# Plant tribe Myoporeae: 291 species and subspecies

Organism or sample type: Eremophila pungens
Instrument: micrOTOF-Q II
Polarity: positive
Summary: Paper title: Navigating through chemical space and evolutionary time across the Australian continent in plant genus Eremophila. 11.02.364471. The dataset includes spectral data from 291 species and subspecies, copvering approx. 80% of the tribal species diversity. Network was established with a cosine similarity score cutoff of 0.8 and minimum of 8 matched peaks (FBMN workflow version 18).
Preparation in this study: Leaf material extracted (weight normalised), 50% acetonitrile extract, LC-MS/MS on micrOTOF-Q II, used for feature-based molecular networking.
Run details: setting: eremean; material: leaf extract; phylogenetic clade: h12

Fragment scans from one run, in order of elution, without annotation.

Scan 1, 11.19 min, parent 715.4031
Peak m/z	303.194	331.190	332.198	335.218	349.202	350.205	351.218	366.227	367.228	368.243
intensity	12	30	9	3	100	30	4	47	12	4

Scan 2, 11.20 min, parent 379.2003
Peak m/z	135.043	147.118	149.132	151.113	163.076	165.127	175.111	193.124	194.129	203.113	255.173	273.184	283.171	285.181	301.179	302.186	333.205	334.212
intensity	53	24	8	24	29	42	22	77	13	7	9	8	30	9	32	8	100	20

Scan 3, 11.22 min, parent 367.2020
Peak m/z	95.085	119.088	133.099	145.105	173.125	229.186	239.183	243.176	257.189	258.195	271.170	273.151	285.184	286.190	289.178	303.196	304.198	331.195
intensity	21	20	19	17	17	20	29	36	86	21	33	30	92	28	32	100	18	21

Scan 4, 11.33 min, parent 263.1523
Peak m/z	95.086	97.025	105.067	121.064	122.070	124.079	133.072	133.102	135.078	147.081	148.093	151.076	161.096	199.109	204.095
intensity	4	4	5	16	4	5	7	5	19	100	4	4	4	4	6

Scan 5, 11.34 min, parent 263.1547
Peak m/z	93.068	119.084	121.067	129.069	135.086	145.096	147.081	148.084	161.096	197.125	253.019
intensity	7	10	9	4	13	4	100	10	4	5	4

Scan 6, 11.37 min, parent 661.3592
Peak m/z	163.078	173.133	174.137	201.129	219.139	220.143	267.172	268.180	285.179	287.197	295.170	311.167	313.182	314.185	331.193	332.194
intensity	3	12	3	4	100	12	30	7	16	4	15	3	84	21	24	12

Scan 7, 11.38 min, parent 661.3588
Peak m/z	145.102	163.075	173.132	177.090	201.127	219.139	220.143	267.173	268.176	285.185	295.173	296.172	297.178	313.181	314.185	331.190	332.184	609.357
intensity	4	3	13	5	5	96	17	35	6	9	17	5	4	100	28	38	6	4

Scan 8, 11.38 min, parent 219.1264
Peak m/z	73.065	81.067	95.084	105.069	107.081	116.065	117.069	117.108	119.086	121.068	131.086	132.093	145.100	145.166	146.104	159.111	173.133	177.052
intensity	5	5	6	17	5	9	32	6	23	6	100	5	42	6	6	5	22	5

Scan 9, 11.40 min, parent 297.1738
Peak m/z	81.070	93.070	95.048	97.069	105.070	107.086	109.065	109.102	119.048	123.116	131.085	132.090	133.103	143.085	151.112	152.114	171.118	279.174
intensity	46	34	7	7	29	36	7	8	8	20	100	20	24	7	93	10	18	9

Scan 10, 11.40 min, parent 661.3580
Peak m/z	131.087	163.075	173.134	177.089	219.139	220.142	267.174	268.178	285.184	295.171	296.171	297.181	313.181	314.184	315.193	331.190	332.200	609.361
intensity	4	5	9	5	96	18	31	8	11	16	4	8	100	22	5	33	6	6

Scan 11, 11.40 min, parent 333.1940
Peak m/z	81.071	93.070	105.070	107.086	117.071	119.086	123.116	131.086	132.089	133.099	145.102	149.137	151.112	159.117	171.117	173.133	251.182	269.189
intensity	10	11	38	8	7	15	11	100	14	10	16	8	54	8	17	8	8	13

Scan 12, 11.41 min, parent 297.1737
Peak m/z	79.055	81.070	82.073	91.054	93.070	105.071	107.085	109.102	123.117	131.087	132.089	133.102	151.112	152.115	157.101	171.116	199.113	261.163
intensity	11	47	7	10	37	28	34	12	31	100	12	31	95	10	7	21	8	10

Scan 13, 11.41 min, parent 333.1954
Peak m/z	81.070	93.070	105.071	107.088	109.102	119.086	123.117	131.086	132.090	133.102	145.102	149.132	151.113	159.117	171.117	251.179	269.193	297.186
intensity	10	8	39	9	6	10	12	100	12	8	12	7	48	8	13	10	8	7

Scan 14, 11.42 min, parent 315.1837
Peak m/z	81.070	93.071	105.071	107.086	109.101	121.061	123.117	131.086	132.089	133.101	143.085	145.102	151.111	152.117	157.104	171.118	269.190	279.170
intensity	30	19	49	27	13	12	33	100	10	17	14	15	62	12	10	22	23	11

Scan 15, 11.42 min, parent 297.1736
Peak m/z	81.069	91.054	93.070	97.064	105.072	107.087	109.064	109.102	123.117	131.086	132.088	133.100	145.101	151.112	152.117	171.117	199.114	261.162
intensity	48	9	43	7	23	30	8	14	21	100	7	20	6	76	9	17	6	5

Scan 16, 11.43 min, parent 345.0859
Peak m/z	269.048	283.064	284.070	287.055	288.059	295.064	296.067	300.068	301.069	311.061	312.065	313.070	314.071	315.053	316.052	329.066	330.073	331.073
intensity	11	4	25	45	5	15	4	6	6	35	100	14	7	16	5	58	75	12

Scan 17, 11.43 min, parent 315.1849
Peak m/z	81.070	93.070	95.086	105.070	106.072	107.086	109.065	109.101	119.084	123.119	131.086	132.088	133.102	143.084	149.137	151.112	171.117	269.192
intensity	23	23	10	44	9	24	10	11	11	20	100	11	25	12	13	64	19	16

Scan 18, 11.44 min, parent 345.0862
Peak m/z	269.045	284.067	285.077	287.058	288.062	295.061	296.069	297.034	300.059	301.069	311.055	312.063	313.067	315.050	329.066	330.075	331.078
intensity	12	17	5	31	6	19	3	4	3	3	23	100	20	15	55	57	7

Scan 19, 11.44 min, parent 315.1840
Peak m/z	81.071	93.071	95.085	105.072	107.086	109.101	119.084	121.064	123.117	131.086	132.090	133.103	145.103	149.133	151.113	171.117	195.115	269.194
intensity	25	23	11	31	18	10	12	13	27	100	15	8	8	14	67	17	9	13

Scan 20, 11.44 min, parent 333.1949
Peak m/z	81.070	93.071	105.070	107.087	119.087	123.117	131.086	132.092	133.101	145.101	149.133	151.112	152.115	171.118	251.180	269.193	279.175	297.185
intensity	8	9	35	8	10	11	100	7	8	11	7	56	7	11	8	10	7	6

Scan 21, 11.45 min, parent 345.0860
Peak m/z	269.045	284.067	287.056	288.067	295.061	296.065	300.064	311.057	312.063	313.067	315.049	316.053	329.066	330.075	331.077
intensity	12	15	26	4	25	4	4	25	100	22	20	5	53	68	12

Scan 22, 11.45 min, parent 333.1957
Peak m/z	81.071	93.070	105.071	107.085	119.085	123.118	131.086	132.090	133.101	145.102	151.113	152.117	159.118	171.116	251.180	269.189	279.175	297.186
intensity	9	11	38	8	12	11	100	9	7	13	52	8	8	12	10	13	7	6

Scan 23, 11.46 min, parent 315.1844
Peak m/z	81.071	93.070	95.088	105.072	107.086	109.102	119.088	121.064	123.119	131.085	132.088	133.102	145.100	149.136	151.113	152.116	171.116	269.186
intensity	37	24	12	47	23	8	9	10	19	100	10	17	15	8	58	8	17	12

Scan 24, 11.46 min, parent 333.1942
Peak m/z	81.070	93.069	105.071	107.086	119.087	123.118	131.086	132.090	133.101	143.086	145.102	149.133	151.112	159.118	171.118	251.182	269.191	297.186
intensity	12	8	47	12	15	11	100	11	10	6	12	8	59	7	18	11	10	7

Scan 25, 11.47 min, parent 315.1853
Peak m/z	81.070	91.053	93.071	95.086	105.072	107.088	109.102	119.084	123.118	131.087	133.102	143.089	145.102	149.131	151.112	159.115	171.116	269.193
intensity	33	15	26	18	48	22	11	10	30	100	20	9	18	19	72	11	29	18

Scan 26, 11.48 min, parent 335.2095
Peak m/z	81.070	105.071	107.087	117.070	119.086	123.117	131.086	132.089	133.100	145.101	151.112	157.100	159.115	171.117	197.133	253.192	271.208	299.202
intensity	23	46	20	17	16	17	100	24	14	27	52	14	18	17	14	28	23	18

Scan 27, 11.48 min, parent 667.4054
Peak m/z	131.083	149.130	251.180	253.198	259.174	269.188	270.193	271.204	287.201	297.185	298.189	299.202	315.196	317.212	318.205	333.212	335.222	336.227
intensity	4	4	4	5	5	26	5	5	10	100	37	16	20	24	3	8	73	11

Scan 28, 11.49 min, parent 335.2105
Peak m/z	81.070	105.070	107.085	117.071	119.087	131.086	145.101	151.111	159.119	169.102	171.117	173.133	183.116	197.134	201.129	253.194	271.205	299.200
intensity	34	41	21	24	26	100	31	37	28	23	23	25	23	29	22	43	46	27

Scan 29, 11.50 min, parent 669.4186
Peak m/z	241.163	253.200	259.172	269.192	270.189	271.200	297.185	298.188	299.202	300.214	315.199	317.211	318.213	335.223	336.227
intensity	3	5	5	8	3	7	30	12	19	6	4	37	8	100	26

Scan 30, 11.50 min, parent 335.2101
Peak m/z	81.070	93.071	95.086	105.070	107.085	117.071	119.085	131.086	145.102	159.118	173.133	183.117	185.134	197.134	243.212	253.195	271.205	299.201
intensity	51	34	44	43	40	62	42	100	55	35	35	41	36	44	35	86	74	48

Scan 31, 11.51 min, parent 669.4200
Peak m/z	253.202	259.164	259.195	271.207	297.186	298.184	299.203	300.211	315.193	317.211	318.213	335.224	336.225
intensity	4	8	4	5	17	6	18	5	5	37	7	100	20

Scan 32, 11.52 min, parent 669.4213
Peak m/z	259.172	271.207	297.187	298.187	299.201	300.203	317.213	318.217	335.223	336.225
intensity	8	7	8	4	14	3	33	8	100	22

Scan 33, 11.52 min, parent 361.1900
Peak m/z	95.087	107.085	109.101	117.069	123.119	133.066	133.101	143.086	145.100	151.113	157.104	185.098	215.071	265.159	275.147	283.171	293.157	311.164
intensity	42	27	35	72	26	25	28	27	33	88	28	60	29	51	32	100	39	79

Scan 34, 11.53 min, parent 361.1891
Peak m/z	81.070	95.086	117.069	123.117	131.089	133.099	145.101	151.112	157.102	171.084	185.097	215.068	237.165	265.159	283.169	284.173	293.158	311.165
intensity	29	38	60	28	21	22	28	52	19	19	48	22	19	44	100	29	31	51

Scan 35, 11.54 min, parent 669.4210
Peak m/z	241.160	259.170	271.206	297.185	299.203	301.210	315.183	317.212	318.217	335.223	336.228	337.232
intensity	3	9	8	6	18	3	3	31	9	100	18	4

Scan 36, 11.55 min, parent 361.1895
Peak m/z	81.070	91.055	95.087	117.071	123.118	125.096	133.103	149.130	151.112	157.103	171.080	185.097	215.072	265.159	283.170	284.171	293.150	311.166
intensity	26	28	37	71	36	34	39	25	81	32	25	45	24	57	100	25	42	73

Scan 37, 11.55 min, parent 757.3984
Peak m/z	215.068	265.151	283.174	311.163	312.167	329.174	330.179	343.191	344.192	361.202	362.200	363.211	379.219
intensity	3	3	11	58	12	24	8	67	17	100	23	5	3

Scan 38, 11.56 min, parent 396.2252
Peak m/z	117.069	131.084	151.109	185.097	215.073	243.129	255.170	265.154	267.174	283.174	284.169	285.187	293.151	311.165	312.167	313.179	315.193	361.206
intensity	7	9	20	16	10	9	14	23	12	62	15	11	24	100	31	9	7	18

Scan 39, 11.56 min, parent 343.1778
Peak m/z	117.070	119.085	125.092	135.084	185.097	240.236	283.172	284.070	287.053	287.095	293.150	295.055	311.050	312.065	313.063	315.054	329.070	330.075
intensity	17	12	15	11	13	13	24	25	36	16	13	47	23	100	16	19	44	72

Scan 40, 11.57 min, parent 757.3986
Peak m/z	153.095	215.073	255.208	283.174	311.164	312.168	313.179	327.237	329.176	330.186	343.190	344.186	345.206	347.202	361.202	362.206	363.210	741.417
intensity	4	8	6	9	80	20	7	5	31	4	96	16	7	5	100	26	7	5

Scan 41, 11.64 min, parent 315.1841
Peak m/z	95.085	105.071	107.087	117.071	119.085	131.085	133.104	143.087	145.102	159.119	161.095	171.115	173.132	174.135	219.135	231.137	269.191	297.187
intensity	23	24	21	28	22	88	15	15	45	14	29	16	100	15	20	15	16	14

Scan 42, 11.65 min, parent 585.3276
Peak m/z	99.043	133.101	211.147	229.161	230.159	247.170	248.171	275.166	276.170	293.173
intensity	4	5	8	10	3	55	9	100	21	3

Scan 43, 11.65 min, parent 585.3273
Peak m/z	133.101	211.149	229.158	247.169	248.177	275.164	276.168	293.177
intensity	5	9	14	53	10	100	24	5

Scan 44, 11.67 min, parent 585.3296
Peak m/z	133.099	211.146	229.159	247.170	248.173	275.164	276.167	277.172	293.172
intensity	5	12	10	63	10	100	22	4	6

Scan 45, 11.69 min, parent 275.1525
Peak m/z	85.066	91.054	95.086	101.068	105.071	106.070	119.086	131.084	133.101	145.103	147.119	155.087	159.110	170.112	185.132	187.148	188.150	211.162
intensity	11	35	11	10	100	9	34	33	96	25	28	22	16	12	17	31	11	13

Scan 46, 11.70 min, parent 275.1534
Peak m/z	69.070	81.070	91.054	93.071	95.085	101.059	105.071	119.088	131.086	133.102	134.106	143.091	145.104	147.115	159.115	185.131	187.148	211.147
intensity	16	16	27	11	13	19	100	27	13	88	15	10	22	20	9	23	12	14

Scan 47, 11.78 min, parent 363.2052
Peak m/z	131.085	143.085	145.099	147.082	149.135	161.093	173.134	185.132	187.112	213.129	219.142	245.150	259.131	267.178	285.183	286.185	303.202	313.182
intensity	18	25	44	56	24	27	26	21	16	100	29	61	18	52	90	20	26	39

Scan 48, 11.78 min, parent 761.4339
Peak m/z	213.120	245.150	285.194	303.202	313.172	317.210	318.383	331.190	332.194	345.204	349.212	361.199	363.217	364.225	365.219	379.204	709.366
intensity	3	3	4	6	4	8	3	42	12	27	4	6	100	25	6	4	3

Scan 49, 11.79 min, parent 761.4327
Peak m/z	245.156	285.180	313.192	317.211	331.190	332.192	345.205	346.208	363.217	364.223	379.211
intensity	6	6	5	7	28	7	13	3	100	21	4

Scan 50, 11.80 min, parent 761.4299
Peak m/z	245.160	285.182	303.193	313.179	317.225	331.189	332.197	333.193	345.208	346.210	363.217	364.221	379.222
intensity	4	5	4	6	7	29	8	4	14	4	100	24	4

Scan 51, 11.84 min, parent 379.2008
Peak m/z	97.104	131.085	203.105	227.182	231.109	237.164	245.185	255.175	265.152	273.188	274.189	283.172	285.190	287.200	301.182	302.184	333.214	361.206
intensity	15	19	27	42	21	17	16	42	18	100	26	49	17	33	88	24	16	15

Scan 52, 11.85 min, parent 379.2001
Peak m/z	131.085	175.076	189.094	199.147	203.099	217.124	227.183	231.103	255.174	273.184	274.188	283.166	284.169	287.202	301.180	302.184	315.198	333.208
intensity	13	15	13	13	11	12	37	30	43	100	22	41	14	25	92	30	16	14

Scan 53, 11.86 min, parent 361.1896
Peak m/z	117.069	131.086	145.102	157.101	171.116	173.131	175.075	189.095	199.152	213.129	219.139	227.181	231.103	237.167	255.174	273.186	283.169	301.179
intensity	38	89	46	37	38	51	43	45	38	42	40	61	48	36	100	73	43	46

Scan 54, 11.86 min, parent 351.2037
Peak m/z	67.053	109.100	119.086	133.103	149.095	151.114	171.115	175.110	187.149	199.147	227.180	237.162	245.192	255.174	263.206	273.185	274.188	291.200
intensity	10	11	11	13	11	10	13	12	10	11	26	14	37	39	10	100	27	17

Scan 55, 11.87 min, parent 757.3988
Peak m/z	301.180	333.206	361.202	362.204	363.214	379.212	380.217	381.232
intensity	5	3	97	18	10	100	21	10

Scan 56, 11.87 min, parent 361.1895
Peak m/z	117.071	131.086	145.104	157.102	171.117	175.074	185.132	189.092	199.147	217.123	227.179	231.103	237.163	255.174	273.184	283.174	287.199	301.177
intensity	34	67	35	38	32	33	35	40	40	43	100	57	30	87	84	53	33	50

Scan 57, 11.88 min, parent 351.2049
Peak m/z	109.101	119.085	121.099	131.085	135.083	137.097	147.114	175.112	185.133	227.182	237.163	245.193	255.175	256.179	273.187	274.191	287.201	291.197
intensity	6	7	7	9	7	7	7	11	6	22	7	23	30	7	100	23	7	23

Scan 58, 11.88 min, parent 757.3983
Peak m/z	301.180	333.208	361.201	362.205	363.218	379.212	380.217	381.226
intensity	3	4	100	18	9	100	19	9

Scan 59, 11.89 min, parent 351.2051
Peak m/z	131.085	135.080	147.083	147.114	151.110	165.092	171.117	175.111	185.132	227.180	228.185	245.191	246.196	255.174	256.181	273.184	274.189	291.196
intensity	7	7	8	6	6	6	6	10	6	24	7	27	6	34	6	100	20	32

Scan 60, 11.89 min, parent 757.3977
Peak m/z	361.202	362.206	363.210	379.212	380.212	381.224
intensity	98	19	6	100	17	7
